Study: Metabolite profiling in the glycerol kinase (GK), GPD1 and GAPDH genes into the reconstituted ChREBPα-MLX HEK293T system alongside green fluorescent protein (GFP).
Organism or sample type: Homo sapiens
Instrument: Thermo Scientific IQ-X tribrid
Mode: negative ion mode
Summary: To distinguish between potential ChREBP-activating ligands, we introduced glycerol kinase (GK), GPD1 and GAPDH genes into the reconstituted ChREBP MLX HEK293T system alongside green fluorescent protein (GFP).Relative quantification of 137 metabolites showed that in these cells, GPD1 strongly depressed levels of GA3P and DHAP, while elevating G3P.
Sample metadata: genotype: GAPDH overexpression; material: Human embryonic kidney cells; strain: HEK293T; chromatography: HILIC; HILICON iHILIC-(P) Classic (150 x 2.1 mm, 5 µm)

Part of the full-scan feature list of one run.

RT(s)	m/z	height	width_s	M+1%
254	483.176	1.5e4	9	-
254	317.044	1.5e4	7	-
254	116.929	1.5e4	16	-
254	88.803	1.4e4	7	-
256	176.056	1.9e5	7	-
256	279.060	1.8e5	9	10
256	226.083	1.6e5	7	-
256	464.182	9.3e4	6	24
256	88.040	7.7e4	12	-
256	404.089	7.5e4	15	18
256	388.116	7.2e4	13	19
256	227.960	6.3e4	15	-
256	328.045	4.6e4	6	-
256	339.123	4.1e4	12	26
256	247.093	3.8e4	7	-
256	224.093	3.6e4	7	-
256	530.238	3.3e4	16	20
256	355.127	3.0e4	9	-
256	485.192	2.7e4	7	-
256	78.959	2.6e4	9	-
256	147.066	2.3e4	15	-
256	93.034	1.9e4	12	-
256	77.970	1.7e4	12	-
256	245.077	1.6e4	10	-
256	212.075	1.5e4	82	-
256	99.020	1.5e4	16	-
256	110.025	1.4e4	27	-
256	86.025	1.2e4	9	-
256	302.000	1.1e4	16	-
257	176.002	7.6e4	7	-
257	253.050	6.4e4	7	-
257	330.130	2.1e4	23	-
257	296.100	1.6e4	9	-
257	291.102	1.4e4	7	-
257	217.052	1.3e4	10	-
259	208.028	1.2e5	7	-
259	165.991	5.5e4	34	-
259	173.082	5.4e4	7	-
259	119.035	5.0e4	10	-
259	174.041	2.7e4	7	-
